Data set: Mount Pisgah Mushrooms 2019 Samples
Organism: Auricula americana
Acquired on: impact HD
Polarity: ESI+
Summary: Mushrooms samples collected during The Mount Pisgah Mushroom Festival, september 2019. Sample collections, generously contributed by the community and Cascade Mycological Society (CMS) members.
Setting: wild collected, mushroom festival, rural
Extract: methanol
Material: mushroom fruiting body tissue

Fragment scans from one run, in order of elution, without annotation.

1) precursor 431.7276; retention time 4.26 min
m/z	rel. int. (%)
136.040	100
326.047	97
375.184	60
399.068	37
328.045	33
375.684	30
397.109	22
327.053	22
309.163	21
366.176	20
268.128	19
401.064	19
196.981	18
431.725	18
331.665	16
261.206	13
335.247	13
137.024	13
86.069	11
352.181	11
400.072	11
414.282	11

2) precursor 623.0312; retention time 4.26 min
m/z	rel. int. (%)
623.031	100
540.004	75
477.986	26
558.013	25
475.990	16
393.963	16
455.983	13
413.970	10
541.005	10
331.942	9
415.966	8
351.950	5
289.931	5
457.979	4
125.968	4
291.928	4
269.925	3
478.988	3

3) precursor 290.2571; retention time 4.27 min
m/z	rel. int. (%)
242.232	100
290.256	56
88.049	26
151.091	21
243.237	16
119.061	13
131.063	13
121.078	12
93.043	12
91.027	12
79.027	11
105.043	10
117.047	9
149.076	9
145.080	9
163.091	8
118.061	8
165.107	7
95.058	7
81.007	7
122.054	6
175.093	6

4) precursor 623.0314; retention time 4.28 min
m/z	rel. int. (%)
623.031	100
540.003	78
477.984	29
558.015	24
393.961	18
455.983	16
475.990	16
415.967	11
541.004	10
413.972	10
331.943	9
351.952	6
289.933	5
457.976	4
269.922	4
290.915	4

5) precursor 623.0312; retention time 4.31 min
m/z	rel. int. (%)
623.031	100
540.003	77
558.015	28
477.985	26
393.964	17
475.990	16
455.982	14
415.968	13
413.971	11
541.006	9
331.945	8
351.951	6
457.978	5
395.957	4
290.916	4
289.930	4

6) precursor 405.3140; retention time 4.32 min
m/z	rel. int. (%)
147.097	100
110.046	97
388.282	94
333.265	92
109.075	84
133.080	77
403.239	77
157.079	71
121.078	70
123.094	59
351.275	59
389.306	58
145.079	57
315.257	57
93.044	55
149.111	52
155.064	52
223.092	52
288.190	52
367.163	47
403.286	47
369.150	46

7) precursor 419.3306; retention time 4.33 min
m/z	rel. int. (%)
347.284	100
365.296	46
95.059	33
107.061	31
121.077	31
81.042	29
109.076	25
135.094	24
149.111	24
348.288	21
93.043	21
163.128	18
329.273	16
119.061	16
147.095	14
235.153	13
205.142	13
169.140	13
123.093	12
181.141	12
133.078	12
153.106	11

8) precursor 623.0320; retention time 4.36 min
m/z	rel. int. (%)
623.032	100
540.004	87
477.986	30
558.015	25
475.991	16
393.963	15
455.982	14
413.970	11
415.966	11
331.945	10
541.008	7
351.952	5
457.981	4
559.017	4
353.948	4
478.990	4

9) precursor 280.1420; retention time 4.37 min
m/z	rel. int. (%)
248.114	100
163.019	65
178.031	19
249.116	12
135.095	6
81.043	6
93.044	6
86.070	5
130.979	5
159.062	4

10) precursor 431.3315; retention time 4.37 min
m/z	rel. int. (%)
133.042	100
347.147	18
137.023	14
163.128	13
429.273	11
137.074	11
105.045	10
417.301	10
429.307	10
171.100	9
147.094	9
329.137	9
136.040	9
365.151	8
261.206	8
119.063	8
149.111	8
95.062	7
255.075	7
149.073	7
328.041	7
371.210	7

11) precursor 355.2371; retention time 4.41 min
m/z	rel. int. (%)
326.069	100
196.982	69
355.237	47
280.061	43
211.996	8
327.071	7
212.979	7
86.069	6
84.054	5

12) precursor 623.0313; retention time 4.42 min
m/z	rel. int. (%)
623.031	100
540.003	82
477.985	32
558.014	30
475.989	19
393.962	18
455.982	13
415.966	12
413.971	9
541.005	9
331.944	8
351.952	7
457.980	5
621.419	5
395.962	5
289.932	5
333.938	4
398.237	4

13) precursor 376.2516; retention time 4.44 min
m/z	rel. int. (%)
376.252	100
302.176	31
292.190	28
209.112	20
275.164	16
293.177	13
303.177	7
218.113	7
208.129	6
358.235	4
125.049	4
219.098	2
126.031	2
294.182	2
210.113	2
343.217	2
276.164	2
120.057	2
191.101	2
274.178	1

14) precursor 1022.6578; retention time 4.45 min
m/z	rel. int. (%)
797.518	100
282.171	78
381.243	60
507.314	56
394.226	54
680.436	45
468.278	44
798.517	43
169.077	36
606.387	32
581.360	23
799.520	22
693.410	21
508.319	18
382.246	15
353.245	15
681.441	15
323.187	15
395.231	14
283.173	14
464.288	12
300.184	12

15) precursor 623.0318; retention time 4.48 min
m/z	rel. int. (%)
623.031	100
540.003	71
477.985	25
558.014	25
475.990	13
393.963	12
415.965	11
455.982	10
413.970	10
331.944	8
351.952	7
541.007	7
289.933	5
621.422	4
457.980	4
269.924	3
395.956	3

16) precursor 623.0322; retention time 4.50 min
m/z	rel. int. (%)
623.032	100
540.003	88
477.984	32
558.016	25
475.991	15
393.964	14
455.983	13
415.966	11
331.944	8
413.972	8
541.009	8
289.931	6
351.953	6
457.977	5
373.956	4
353.946	4

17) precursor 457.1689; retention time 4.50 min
m/z	rel. int. (%)
425.141	100
266.045	65
427.139	32
426.144	20
196.983	17
280.062	16
268.043	16
326.068	16
379.136	10
267.047	9
281.066	6
428.144	5
198.981	5
282.059	4

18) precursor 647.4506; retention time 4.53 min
m/z	rel. int. (%)
335.209	100
336.212	21
337.224	18
437.189	5
331.178	4

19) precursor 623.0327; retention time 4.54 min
m/z	rel. int. (%)
623.032	100
540.004	73
558.016	25
477.985	25
437.188	25
475.990	17
393.963	13
415.968	12
455.987	11
413.969	10
331.944	7
351.951	6
541.007	6
438.192	4
353.948	4
457.974	4
289.932	3
559.017	3

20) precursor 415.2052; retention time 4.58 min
m/z	rel. int. (%)
119.062	100
107.061	17
120.065	13
135.058	9
413.280	7
91.028	5

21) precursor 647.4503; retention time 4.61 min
m/z	rel. int. (%)
335.210	100
337.225	77
336.215	16
338.228	10
331.178	10

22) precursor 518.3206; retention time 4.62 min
m/z	rel. int. (%)
184.055	100
387.318	21
104.082	15
516.306	15
369.307	7
147.095	7
405.330	6
388.321	6
185.058	6
498.295	5
86.070	5
124.976	4

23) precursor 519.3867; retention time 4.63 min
m/z	rel. int. (%)
184.055	100
104.082	19
387.319	14
516.305	10
185.058	8
147.095	8
517.308	6
124.976	6
405.330	5
86.070	5
369.306	5
121.078	4
388.321	4

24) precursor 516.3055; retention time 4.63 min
m/z	rel. int. (%)
184.055	100
104.082	23
516.306	14
124.976	6
185.058	6
387.318	5

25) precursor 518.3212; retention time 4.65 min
m/z	rel. int. (%)
184.055	100
104.082	27
518.320	10
124.976	7
185.058	6
86.069	6

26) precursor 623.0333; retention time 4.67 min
m/z	rel. int. (%)
623.031	100
540.004	84
335.210	30
477.986	26
558.015	26
475.991	19
393.963	18
455.981	16
415.966	12
331.944	10
541.004	10
349.161	8
413.970	8
331.148	7
315.182	7
351.952	6
289.930	5
333.939	5
457.979	4

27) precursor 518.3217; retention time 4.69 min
m/z	rel. int. (%)
184.055	100
104.081	30
124.978	11
516.302	11
185.056	8
515.263	7
86.068	7
518.320	7
194.987	6

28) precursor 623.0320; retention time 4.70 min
m/z	rel. int. (%)
623.032	100
540.004	82
477.985	28
558.015	26
475.990	20
393.963	15
455.983	13
415.969	11
413.969	10
331.944	9
541.007	9
289.930	6
351.951	6
478.988	5
457.977	5

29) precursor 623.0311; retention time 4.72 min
m/z	rel. int. (%)
623.032	100
540.005	86
477.985	29
558.014	25
455.984	16
393.962	15
475.991	13
331.944	9
413.972	8
351.952	7
415.968	7
337.093	6
541.008	6
190.090	5
353.946	4

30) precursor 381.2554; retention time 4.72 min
m/z	rel. int. (%)
289.204	100
165.107	79
163.093	31
109.040	27
290.206	24
191.127	22
145.078	20
381.258	18
121.041	16
135.057	11
261.207	10
95.058	9
93.045	8
119.062	8
166.110	8
233.140	7
149.074	7
205.140	7
147.096	6
121.079	6
107.061	6
131.063	5

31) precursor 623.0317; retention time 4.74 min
m/z	rel. int. (%)
623.030	100
540.003	75
477.987	27
558.014	24
393.964	15
475.988	15
455.983	13
541.009	9
413.970	9
415.967	8
331.944	6
351.951	6
269.927	4
289.934	4
457.978	4

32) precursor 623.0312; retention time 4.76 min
m/z	rel. int. (%)
623.030	100
540.004	84
477.985	40
558.016	30
455.983	20
393.963	18
475.990	17
413.970	13
331.943	11
190.089	10
415.969	10
541.012	10
337.264	8
186.058	8
289.932	8
351.950	7
353.942	5
333.940	5
457.975	5

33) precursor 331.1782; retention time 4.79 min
m/z	rel. int. (%)
331.177	100
107.060	11
184.050	9
162.927	9
214.924	5
314.134	5
109.077	5

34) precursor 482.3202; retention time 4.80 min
m/z	rel. int. (%)
184.055	100
104.081	22
482.319	11
185.059	5
124.977	5
86.069	5

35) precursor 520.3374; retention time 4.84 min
m/z	rel. int. (%)
184.055	100
104.082	23
520.337	18
185.058	6
124.977	6
502.325	5
86.069	5

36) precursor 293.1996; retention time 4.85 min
m/z	rel. int. (%)
151.091	100
293.200	12
95.023	11
152.094	8
81.006	5

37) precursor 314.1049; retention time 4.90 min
m/z	rel. int. (%)
282.077	100
196.983	29
284.074	25
211.994	23
283.080	11
198.980	8
213.992	7

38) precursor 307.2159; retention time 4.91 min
m/z	rel. int. (%)
165.107	100
109.041	28
307.214	12
166.112	9
261.206	8
289.205	8
251.150	6
121.042	5
177.109	5
95.024	5
145.079	4
81.042	4

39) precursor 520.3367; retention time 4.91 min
m/z	rel. int. (%)
184.055	100
104.082	24
520.338	16
185.058	6
347.211	6
313.266	6
124.978	6
86.068	5
502.323	5
518.312	4

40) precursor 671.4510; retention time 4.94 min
m/z	rel. int. (%)
347.211	100
348.214	26
668.474	21
335.092	14
575.502	12
349.230	9
345.197	9
576.504	7
109.076	7
669.370	7
255.119	6
669.432	6
369.189	5
473.192	4
489.198	4
263.223	4

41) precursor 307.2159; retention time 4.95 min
m/z	rel. int. (%)
165.108	100
109.040	14
166.111	10
307.215	7
95.023	6

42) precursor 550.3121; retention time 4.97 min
m/z	rel. int. (%)
116.046	100
337.262	48
117.050	11
338.265	11
251.112	10
339.217	9
184.057	9
329.200	9
408.258	8
319.218	8
548.350	6
134.057	6
547.336	6
95.058	5
105.043	4
378.295	4
125.070	4
140.047	4

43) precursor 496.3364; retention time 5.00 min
m/z	rel. int. (%)
184.055	100
104.082	25
496.335	13
124.977	7
185.058	6
86.070	5
313.263	5
478.327	4

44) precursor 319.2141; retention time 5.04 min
m/z	rel. int. (%)
319.215	100
220.155	25
317.168	24
301.202	11
110.953	10
95.059	9
243.199	7
271.194	6
117.045	5
173.111	5
135.059	5
253.179	5
277.095	5
97.035	4
304.216	4
163.091	4
177.111	4
197.117	4
206.047	4
175.093	4
105.044	4
172.022	3

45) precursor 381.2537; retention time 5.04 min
m/z	rel. int. (%)
335.180	100
381.253	73
317.170	43
353.189	37
336.181	11
354.198	7
339.173	5
318.173	5
349.229	5
337.176	4

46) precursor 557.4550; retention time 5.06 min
m/z	rel. int. (%)
557.454	100
521.433	11
539.443	11
175.129	10
161.113	10
119.062	10
317.236	7
95.059	7
187.130	6
147.096	6
105.045	6
279.220	6
189.146	6
303.222	6
109.076	6
173.113	5
131.063	5
145.080	5
133.078	5
401.334	5
331.254	5
201.147	5

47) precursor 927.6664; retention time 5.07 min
m/z	rel. int. (%)
335.178	100
353.192	72
595.401	26
336.182	22
317.169	20
341.202	18
457.230	15
631.432	14
336.156	13
613.417	13
339.147	12
337.261	12
337.166	10
355.201	10
632.436	10
596.404	9
614.410	9
473.193	8
479.216	6
632.291	6
575.496	6
354.194	6

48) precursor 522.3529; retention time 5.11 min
m/z	rel. int. (%)
184.055	100
104.082	24
433.286	19
522.353	15
185.058	6
124.976	6
86.069	5
434.291	5
504.342	4

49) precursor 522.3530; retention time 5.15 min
m/z	rel. int. (%)
184.055	100
104.081	22
433.288	22
522.350	14
519.369	9
185.059	8
124.977	7
520.353	7
86.069	6
225.109	5
417.286	5
504.347	5
519.337	4

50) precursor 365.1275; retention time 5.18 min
m/z	rel. int. (%)
365.129	100
104.977	12
191.097	7
105.010	7
163.053	6
179.016	5
123.097	5

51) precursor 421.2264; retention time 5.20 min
m/z	rel. int. (%)
421.226	100
321.133	66
146.960	41
221.039	27
203.028	11
322.136	9
141.067	3

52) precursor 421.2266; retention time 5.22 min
m/z	rel. int. (%)
421.226	100
321.133	73
146.961	53
221.039	36
203.027	12
322.137	10
141.066	3

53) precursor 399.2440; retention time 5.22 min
m/z	rel. int. (%)
199.055	100
98.958	66
142.988	36
101.070	36
124.976	26
299.149	23
200.059	13
83.058	10
243.083	6
213.043	5
198.956	5
253.089	4

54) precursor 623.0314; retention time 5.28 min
m/z	rel. int. (%)
623.032	100
540.003	88
477.986	30
558.016	26
475.990	21
455.983	17
393.966	16
413.972	13
415.968	12
541.006	8
289.932	7
351.951	6
331.943	5
395.961	5
269.923	4
353.944	4
291.928	4
373.954	4

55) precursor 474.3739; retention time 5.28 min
m/z	rel. int. (%)
236.134	100
474.375	69
456.365	19
237.140	13
144.080	7
457.368	5

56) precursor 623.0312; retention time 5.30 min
m/z	rel. int. (%)
623.031	100
540.003	84
477.984	34
558.018	27
475.989	23
393.963	20
455.983	13
415.964	12
413.973	11
541.007	8
351.952	8
331.944	8
289.931	6
333.938	5
373.957	5
457.979	5
395.959	4
125.967	4
353.950	4
478.986	3

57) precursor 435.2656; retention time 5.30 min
m/z	rel. int. (%)
435.267	100
154.990	24
337.265	23
339.278	19
403.238	16
135.092	10
163.130	10
433.222	9
107.059	8
263.224	7
124.018	7
109.077	7
140.053	7
71.020	7
97.041	6
404.158	6
95.059	6
98.957	6
161.117	6
142.027	6
137.111	5
404.242	5

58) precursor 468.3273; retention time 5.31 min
m/z	rel. int. (%)
254.161	100
198.095	68
466.288	21
255.166	17
368.212	11
226.163	10
199.098	8
81.042	5
147.095	5
465.349	5
119.061	5
140.087	5
256.167	5
315.210	5

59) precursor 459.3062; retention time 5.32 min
m/z	rel. int. (%)
177.980	100
306.233	66
159.094	55
339.282	42
325.206	36
147.098	33
315.220	33
173.116	31
233.139	31
213.113	30
161.076	29
361.231	29
169.081	28
423.284	28
136.950	28
209.116	28
343.214	27
195.008	27
197.113	27
353.205	26
371.211	26
199.091	25

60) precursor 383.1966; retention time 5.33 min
m/z	rel. int. (%)
383.196	100
327.131	34
281.119	9
267.107	7
253.052	5
353.195	4
159.095	4
95.059	3
